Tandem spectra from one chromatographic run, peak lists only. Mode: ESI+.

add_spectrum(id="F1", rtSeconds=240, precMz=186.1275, mz_array=[79.022,84.961,93.037,95.016,99.064,120.896,127.095,145.106,159.001,162.996,163.115,181.126,181.948,186.130], intensity_array=[4,7,5,9,5,4,25,9,4,4,100,11,4,10])

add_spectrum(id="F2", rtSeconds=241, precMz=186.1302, mz_array=[75.026,89.040,127.096,128.952,140.031,142.049,144.997,145.105,161.098,163.115,165.116,181.128,182.133,186.132], intensity_array=[24,5,10,5,6,7,6,27,6,100,5,28,5,20])

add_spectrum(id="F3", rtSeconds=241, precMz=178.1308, mz_array=[91.054,97.990,103.061,119.048,131.018,135.930,140.957,158.970,159.048,176.074], intensity_array=[30,26,34,100,46,27,39,24,34,50])

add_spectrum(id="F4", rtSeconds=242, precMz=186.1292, mz_array=[89.041,99.063,103.057,108.045,119.971,127.093,131.087,143.055,145.105,163.114,163.937,164.113,181.122,186.133], intensity_array=[10,10,5,6,5,10,6,5,37,100,7,13,16,27])

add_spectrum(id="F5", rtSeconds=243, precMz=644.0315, mz_array=[192.958,214.906,313.041,366.986,369.062,413.132,557.978,562.973,568.671,579.584,585.260,602.041,620.985,641.004], intensity_array=[51,55,87,60,51,64,72,51,64,68,60,51,70,100])

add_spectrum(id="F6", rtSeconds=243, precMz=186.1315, mz_array=[75.026,85.048,90.948,127.095,128.111,145.077,145.102,145.929,163.115,163.941,164.116,181.125,182.127,186.130], intensity_array=[14,5,5,9,5,7,17,7,100,9,14,35,7,41])

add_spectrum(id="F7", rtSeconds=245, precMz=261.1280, mz_array=[98.985,112.121,114.947,168.963,172.086,189.112,243.078], intensity_array=[56,53,72,100,50,75,58])

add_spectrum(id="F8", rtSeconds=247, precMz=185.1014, mz_array=[77.003,93.037,98.984,112.955,114.944,121.066,127.096,143.959,145.106,159.967,163.116,164.117,179.048,181.125], intensity_array=[9,10,8,6,6,9,26,7,28,10,100,7,8,38])

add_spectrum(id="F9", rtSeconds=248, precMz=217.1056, mz_array=[128.000,166.004,166.946,172.933,174.960,181.082,194.941,196.944,214.114,215.091,217.105], intensity_array=[8,7,5,6,6,7,13,7,8,6,100])

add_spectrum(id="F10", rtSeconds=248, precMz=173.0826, mz_array=[84.960,118.908,125.132,128.110,130.059,131.929,132.003,150.013,173.079], intensity_array=[5,6,8,7,8,10,16,8,100])

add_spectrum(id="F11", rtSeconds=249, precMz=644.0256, mz_array=[185.849,208.964,272.005,352.820,402.981,404.815,412.856,413.025,471.778,509.272,561.061,604.623,641.003,641.500], intensity_array=[51,69,53,55,53,53,61,69,51,63,61,65,100,55])

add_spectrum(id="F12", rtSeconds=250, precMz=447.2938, mz_array=[86.097,222.952,263.001,275.829,277.136,362.985,372.010,381.949,387.040,390.355,398.022,404.973,445.236,447.292], intensity_array=[9,8,9,7,14,8,12,9,7,7,9,9,11,100])

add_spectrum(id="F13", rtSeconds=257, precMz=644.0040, mz_array=[99.987,212.132,267.022,334.899,373.969,380.963,539.520,551.037,551.476,563.012,581.042,602.036,617.973,641.024], intensity_array=[48,57,87,52,46,85,59,52,56,50,46,94,46,100])

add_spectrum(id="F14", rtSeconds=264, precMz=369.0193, mz_array=[99.042,111.116,171.137,227.130,254.080,282.878,285.065,291.097,304.822,327.208,327.993,337.000,349.000,351.223], intensity_array=[89,86,76,84,100,73,89,78,89,73,86,68,92,68])

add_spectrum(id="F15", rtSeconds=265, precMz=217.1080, mz_array=[116.003,133.929,141.005,154.942,159.003,194.982,204.113,205.930,217.107], intensity_array=[5,6,12,8,8,6,7,4,100])

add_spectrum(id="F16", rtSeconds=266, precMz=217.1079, mz_array=[87.046,95.084,129.983,141.093,151.941,165.969,194.987,206.988,213.053,217.106], intensity_array=[7,5,3,7,5,3,14,5,6,100])

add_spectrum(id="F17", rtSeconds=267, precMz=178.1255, mz_array=[119.050,123.115,140.995,151.057,152.025,155.976,159.975,160.992,172.029,178.124], intensity_array=[12,4,5,7,10,7,6,5,4,100])

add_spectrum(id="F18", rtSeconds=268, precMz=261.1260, mz_array=[128.063,155.977,175.026,193.987,201.892,202.951,229.038,261.129], intensity_array=[6,7,6,5,14,6,8,100])

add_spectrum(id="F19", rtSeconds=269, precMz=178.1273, mz_array=[77.034,119.051,120.081,134.016,178.125], intensity_array=[7,72,8,6,100])

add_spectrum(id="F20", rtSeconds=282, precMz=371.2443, mz_array=[142.965,159.032,202.906,202.989,210.137,247.929,258.034,265.950,329.005,338.758,349.004,352.351,358.008,371.241], intensity_array=[12,10,12,10,10,13,10,11,11,10,16,13,15,100])

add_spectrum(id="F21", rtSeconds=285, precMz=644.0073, mz_array=[136.935,142.941,158.024,255.096,336.155,378.320,390.912,446.492,537.209,553.057,595.393,634.917,641.011,644.011], intensity_array=[9,7,7,9,7,8,10,7,7,7,7,7,9,100])

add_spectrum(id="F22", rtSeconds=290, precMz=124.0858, mz_array=[81.071,90.946,99.948,100.940,113.944,114.949,121.939,124.087], intensity_array=[7,3,11,4,7,4,6,100])

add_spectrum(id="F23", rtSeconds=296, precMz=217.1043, mz_array=[87.043,133.928,151.936,159.045,170.085,194.986,196.121,217.103], intensity_array=[7,5,6,8,13,7,7,100])

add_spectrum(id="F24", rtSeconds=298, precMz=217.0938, mz_array=[87.043,95.080,116.002,165.052,174.908,176.083,181.160,190.966], intensity_array=[44,58,58,100,40,53,65,65])

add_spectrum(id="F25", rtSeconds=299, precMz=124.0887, mz_array=[83.060,97.075,99.946,113.012,113.962,124.087], intensity_array=[6,5,6,6,12,100])

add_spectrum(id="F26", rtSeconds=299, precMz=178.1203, mz_array=[98.987,119.015,119.050,132.003,137.061,149.021,159.012,178.122], intensity_array=[4,6,40,5,4,6,7,100])

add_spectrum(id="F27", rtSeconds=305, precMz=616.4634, mz_array=[227.928,232.923,241.943,243.939,245.939,246.924,269.937,289.942,331.957,393.967,413.974,475.992,540.013,616.468], intensity_array=[75,63,57,63,100,69,89,76,62,73,70,75,60,78])

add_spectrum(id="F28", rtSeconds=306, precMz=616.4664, mz_array=[227.926,245.938,246.923,247.936,267.940,269.936,289.943,351.964,393.972,415.983,455.988,475.996,540.004,616.466], intensity_array=[82,82,73,91,54,46,61,78,66,49,58,43,100,85])

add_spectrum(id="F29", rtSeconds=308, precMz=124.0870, mz_array=[83.060,124.087], intensity_array=[11,100])

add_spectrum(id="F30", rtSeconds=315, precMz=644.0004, mz_array=[177.065,187.024,361.157,403.995,447.008,448.510,526.948,541.041,546.179,595.039,599.718,613.826,640.420,641.265], intensity_array=[70,76,68,81,70,86,65,68,100,65,78,68,65,89])

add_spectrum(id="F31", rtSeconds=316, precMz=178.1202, mz_array=[91.054,119.048,158.956,161.069,178.124], intensity_array=[7,18,5,8,100])

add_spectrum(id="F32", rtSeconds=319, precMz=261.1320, mz_array=[131.087,172.939,175.110,181.999,230.022,237.987,240.798,259.112,261.130], intensity_array=[7,8,5,7,7,9,7,11,100])

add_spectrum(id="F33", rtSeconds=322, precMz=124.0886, mz_array=[90.948,99.952,107.060,124.087], intensity_array=[3,6,6,100])

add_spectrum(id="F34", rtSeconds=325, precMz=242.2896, mz_array=[123.072,147.078,181.970,208.881,216.025,227.150], intensity_array=[97,100,60,67,70,77])

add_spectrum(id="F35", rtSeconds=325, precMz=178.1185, mz_array=[91.054,119.049,121.029,124.113,131.015,137.085,143.006,143.083,167.058,172.948], intensity_array=[70,100,23,20,21,25,24,29,27,36])

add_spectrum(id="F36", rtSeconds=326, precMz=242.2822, mz_array=[105.042,133.073,134.054,162.005,163.147,170.987,176.955,177.012,184.957,217.996,223.105], intensity_array=[79,71,93,50,60,45,40,100,50,60,64])

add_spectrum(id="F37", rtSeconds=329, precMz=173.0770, mz_array=[94.037,130.006,131.929,149.942,149.987,153.969,173.078], intensity_array=[11,5,9,15,6,7,100])

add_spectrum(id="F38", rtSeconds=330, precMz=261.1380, mz_array=[99.988,125.084,185.042,235.104,239.029,255.950], intensity_array=[62,73,100,65,85,96])

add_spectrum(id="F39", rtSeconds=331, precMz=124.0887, mz_array=[95.012,102.944,124.087], intensity_array=[5,3,100])

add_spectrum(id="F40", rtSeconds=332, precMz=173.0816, mz_array=[114.058,128.001,130.059,131.926,133.932,149.938,163.023,173.079], intensity_array=[5,10,9,6,4,13,7,100])

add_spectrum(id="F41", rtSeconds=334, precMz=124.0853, mz_array=[83.065,84.055,124.088], intensity_array=[13,9,100])

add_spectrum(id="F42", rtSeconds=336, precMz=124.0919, mz_array=[95.084,115.963], intensity_array=[92,100])

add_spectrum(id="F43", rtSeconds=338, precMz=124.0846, mz_array=[84.058,90.950,113.969,124.087], intensity_array=[5,4,7,100])

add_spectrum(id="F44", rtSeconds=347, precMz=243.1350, mz_array=[112.114,124.037,189.087,197.025,202.976,206.023,225.213,228.122,243.133], intensity_array=[10,6,8,9,7,6,6,8,100])

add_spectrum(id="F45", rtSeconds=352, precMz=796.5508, mz_array=[286.073,293.002,301.929,317.112,338.253,346.145,357.310,397.901,458.974,705.986,734.462,743.104,758.911,796.553], intensity_array=[5,5,5,5,7,7,8,5,5,5,5,6,6,100])

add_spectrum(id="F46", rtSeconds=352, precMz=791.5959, mz_array=[101.058,117.092,198.120,207.144,229.119,255.149,278.858,313.084,415.880,415.976,574.918,755.034,775.581,791.603], intensity_array=[36,64,38,37,34,37,32,30,41,32,37,41,37,100])

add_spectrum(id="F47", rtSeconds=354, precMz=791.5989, mz_array=[137.026,168.044,175.135,188.930,203.033,233.174,253.916,455.199,639.087,643.999,692.123,781.907,789.475,791.588], intensity_array=[28,42,34,35,38,100,29,28,37,44,29,34,29,71])

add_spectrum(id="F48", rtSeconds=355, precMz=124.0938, mz_array=[83.063,119.020], intensity_array=[66,100])

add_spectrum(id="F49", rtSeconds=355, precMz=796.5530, mz_array=[120.938,205.004,235.097,316.906,350.088,448.044,492.127,503.318,521.014,600.977,626.125,633.038,666.255,796.547], intensity_array=[5,5,6,5,6,5,5,11,9,7,5,6,11,100])

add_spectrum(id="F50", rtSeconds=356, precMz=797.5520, mz_array=[283.871,319.229,345.952,356.170,383.070,415.033,468.295,553.044,613.109,662.242,739.345,794.914,795.469,795.542], intensity_array=[5,5,5,5,8,5,5,5,8,7,6,5,7,100])

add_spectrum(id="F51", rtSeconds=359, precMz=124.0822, mz_array=[123.081,124.038,124.086], intensity_array=[4,11,100])

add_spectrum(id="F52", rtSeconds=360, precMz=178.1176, mz_array=[91.055,119.050,121.057,136.926,149.984,159.009,161.098,169.945,178.121], intensity_array=[7,49,8,7,5,8,13,6,100])

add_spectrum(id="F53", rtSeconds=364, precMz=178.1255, mz_array=[91.055,119.049,172.946,178.122], intensity_array=[4,34,5,100])

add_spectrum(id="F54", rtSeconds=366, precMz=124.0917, mz_array=[83.062,84.043,91.014], intensity_array=[100,69,100])

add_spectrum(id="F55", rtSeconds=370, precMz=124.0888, mz_array=[80.058,113.964,124.086], intensity_array=[3,4,100])

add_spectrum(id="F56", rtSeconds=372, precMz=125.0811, mz_array=[83.063,84.047,107.059], intensity_array=[100,77,86])

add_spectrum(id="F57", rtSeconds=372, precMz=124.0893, mz_array=[116.971,124.086], intensity_array=[4,100])

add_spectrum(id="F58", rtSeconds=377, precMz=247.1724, mz_array=[124.039,124.066,124.087,148.083,149.123,152.106,163.099,166.120,177.022,204.147,216.093], intensity_array=[12,11,100,5,7,9,5,6,10,15,8])

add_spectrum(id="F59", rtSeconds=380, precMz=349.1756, mz_array=[89.058,196.124,218.045,226.931,257.992,330.287,349.179], intensity_array=[10,6,6,6,7,7,100])

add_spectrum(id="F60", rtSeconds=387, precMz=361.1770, mz_array=[133.033,133.970,225.105,227.194,252.244,266.260,312.067,324.246,328.271,341.257,345.235,359.062,359.254,361.175], intensity_array=[15,7,8,7,14,9,11,8,9,8,10,8,17,100])

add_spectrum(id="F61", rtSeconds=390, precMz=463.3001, mz_array=[161.092,171.059,214.048,242.142,249.727,352.960,385.254,419.987,461.315,461.410,463.301], intensity_array=[10,10,9,11,11,10,7,8,6,7,100])

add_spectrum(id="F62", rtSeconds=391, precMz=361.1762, mz_array=[111.085,122.104,133.031,156.026,177.057,228.954,233.954,270.281,302.068,315.225,319.281,323.247,341.249,361.180], intensity_array=[9,7,21,7,8,6,7,8,6,7,8,6,8,100])

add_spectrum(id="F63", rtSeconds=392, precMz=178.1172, mz_array=[88.991,91.055,119.048,139.072], intensity_array=[11,45,100,18])

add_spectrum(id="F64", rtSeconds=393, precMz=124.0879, mz_array=[83.060,98.941,99.946,113.963,114.965,115.966,124.088], intensity_array=[3,3,2,3,4,4,100])

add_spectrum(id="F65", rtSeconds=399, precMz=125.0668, mz_array=[84.046,84.963,117.958], intensity_array=[100,74,83])

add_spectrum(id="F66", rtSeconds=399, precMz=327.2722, mz_array=[77.004,90.060,95.016,113.028,138.010,138.140,139.134,166.072,168.040,171.079,285.094,293.282,310.276,327.274], intensity_array=[24,11,20,7,7,8,6,7,7,8,8,11,6,100])

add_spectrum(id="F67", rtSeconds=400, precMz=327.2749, mz_array=[77.008,89.061,95.016,95.084,177.112,207.112,212.048,224.137,283.169,292.262,309.255,310.237,325.324,327.272], intensity_array=[14,15,15,9,9,8,9,10,11,7,16,10,8,100])

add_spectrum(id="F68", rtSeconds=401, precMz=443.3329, mz_array=[80.945,109.103,140.975,142.944,226.038,235.049,298.240,325.755,387.157,407.294,427.153,428.353,440.241,443.336], intensity_array=[7,8,9,7,8,7,7,9,6,7,7,12,6,100])

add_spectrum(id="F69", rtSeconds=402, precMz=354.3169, mz_array=[83.093,113.135,125.135,127.096,131.087,137.013,167.126,169.148,223.063,296.290,297.206,313.291,331.298,332.303], intensity_array=[14,24,14,18,15,16,17,17,24,14,14,39,100,27])

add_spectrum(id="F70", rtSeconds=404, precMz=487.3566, mz_array=[117.091,145.999,161.158,180.906,198.859,254.132,256.025,284.993,420.792,447.193,447.290,463.882,484.366,487.362], intensity_array=[9,6,12,8,6,9,7,7,6,6,5,5,5,100])

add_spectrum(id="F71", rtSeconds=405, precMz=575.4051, mz_array=[164.931,164.979,199.975,228.107,307.926,310.810,315.186,323.944,346.947,375.152,489.319,519.218,536.365,572.050], intensity_array=[69,66,69,74,91,94,63,74,66,94,97,77,71,100])

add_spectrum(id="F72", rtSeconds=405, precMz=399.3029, mz_array=[96.090,172.069,185.977,227.099,244.918,269.148,313.837,316.823,345.135,357.001,366.991,377.006,380.354,397.261], intensity_array=[64,40,57,81,55,67,40,50,60,100,79,76,83,69])

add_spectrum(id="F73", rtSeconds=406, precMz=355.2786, mz_array=[118.075,124.080,125.033,137.095,148.085,226.163,265.121,279.234,295.276,315.290,316.830,331.305,333.246,349.309], intensity_array=[11,10,15,11,13,12,10,13,23,10,12,100,17,21])

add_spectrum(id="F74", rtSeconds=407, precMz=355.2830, mz_array=[78.006,80.947,85.103,101.043,117.075,145.105,230.143,253.232,295.202,313.284,314.298,331.305,353.165,355.281], intensity_array=[6,5,5,10,17,8,6,6,6,5,6,44,7,100])

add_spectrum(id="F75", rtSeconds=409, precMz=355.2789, mz_array=[77.004,79.021,95.014,105.042,117.079,131.089,211.187,313.300,331.302,332.301,333.303,338.234,349.321,355.282], intensity_array=[5,4,5,3,3,3,5,11,18,4,2,2,3,100])

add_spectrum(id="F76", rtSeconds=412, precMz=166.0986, mz_array=[107.061,108.999,124.089,166.099], intensity_array=[9,6,72,100])

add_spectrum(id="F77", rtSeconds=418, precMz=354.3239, mz_array=[75.030,77.007,79.019,131.089,132.096,147.079,149.105,153.132,309.863,313.283,331.300,332.304,350.385,354.320], intensity_array=[12,30,11,16,14,18,18,12,11,16,100,28,12,41])

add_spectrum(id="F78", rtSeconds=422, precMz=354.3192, mz_array=[77.008,99.065,113.077,113.099,117.072,117.092,135.084,147.084,254.129,299.232,313.288,331.304,332.303,354.324], intensity_array=[11,27,16,9,11,9,17,14,9,9,20,100,22,44])

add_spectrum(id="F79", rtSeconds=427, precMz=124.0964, mz_array=[84.045], intensity_array=[100])

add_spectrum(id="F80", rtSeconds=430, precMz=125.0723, mz_array=[84.046,97.064], intensity_array=[100,26])

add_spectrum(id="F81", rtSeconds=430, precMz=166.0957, mz_array=[85.041,94.066,124.087,125.092,139.061,139.103,150.053,166.097], intensity_array=[7,7,93,5,4,5,7,100])

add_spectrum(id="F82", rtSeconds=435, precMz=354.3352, mz_array=[77.009,89.041,97.101,107.054,111.118,141.109,147.084,263.131,310.307,313.233,313.293,314.301,331.306,332.310], intensity_array=[7,7,7,7,7,7,9,7,16,8,25,15,100,25])

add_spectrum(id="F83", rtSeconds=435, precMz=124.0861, mz_array=[83.065,124.087], intensity_array=[4,100])

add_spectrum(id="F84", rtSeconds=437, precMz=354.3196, mz_array=[77.006,113.080,113.131,146.108,161.097,236.238,313.280,315.297,331.301,331.812,332.307,333.289,338.339,354.322], intensity_array=[17,14,8,8,9,10,25,11,100,10,30,8,15,36])

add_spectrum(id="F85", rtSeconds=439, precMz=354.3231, mz_array=[95.014,97.098,99.064,129.080,147.083,297.296,308.297,313.298,314.296,331.302,332.311,333.309,349.310,354.320], intensity_array=[10,8,21,7,7,7,7,23,10,100,39,8,12,56])

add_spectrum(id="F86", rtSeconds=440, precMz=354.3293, mz_array=[77.006,79.020,95.014,99.061,117.074,131.089,295.280,313.298,314.290,331.301,332.304,333.314,338.338,349.304], intensity_array=[11,9,6,13,7,13,9,16,13,100,17,7,7,7])

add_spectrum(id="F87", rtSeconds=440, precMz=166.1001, mz_array=[84.044,84.961,124.088,125.070,125.098,148.087,149.052,166.097], intensity_array=[6,4,76,7,8,12,6,100])

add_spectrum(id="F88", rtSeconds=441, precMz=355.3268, mz_array=[79.001,93.041,97.048,99.063,113.079,147.082,173.133,213.113,219.184,295.272,313.292,331.305,333.315,349.309], intensity_array=[10,13,15,20,9,29,10,8,11,10,16,100,13,11])

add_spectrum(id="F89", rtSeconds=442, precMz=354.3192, mz_array=[75.027,77.004,113.079,131.089,147.084,173.124,178.137,280.244,295.281,313.293,314.296,315.290,331.302,332.306], intensity_array=[11,11,6,13,12,5,5,5,5,29,9,6,100,23])

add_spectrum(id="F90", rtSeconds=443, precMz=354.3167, mz_array=[75.027,82.024,99.063,113.080,117.073,225.118,295.279,297.280,313.290,314.291,331.304,332.305,333.298,354.320], intensity_array=[6,6,6,9,16,6,8,6,21,8,100,16,7,62])

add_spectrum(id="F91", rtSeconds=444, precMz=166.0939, mz_array=[83.061,84.048,107.059,124.049,124.087,125.072,149.088], intensity_array=[4,8,9,6,100,4,11])

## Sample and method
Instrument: maXis
Study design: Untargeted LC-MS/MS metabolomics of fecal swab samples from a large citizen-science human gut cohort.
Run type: blank
Project: AmericanGut3K dataset
Keywords: Fecal
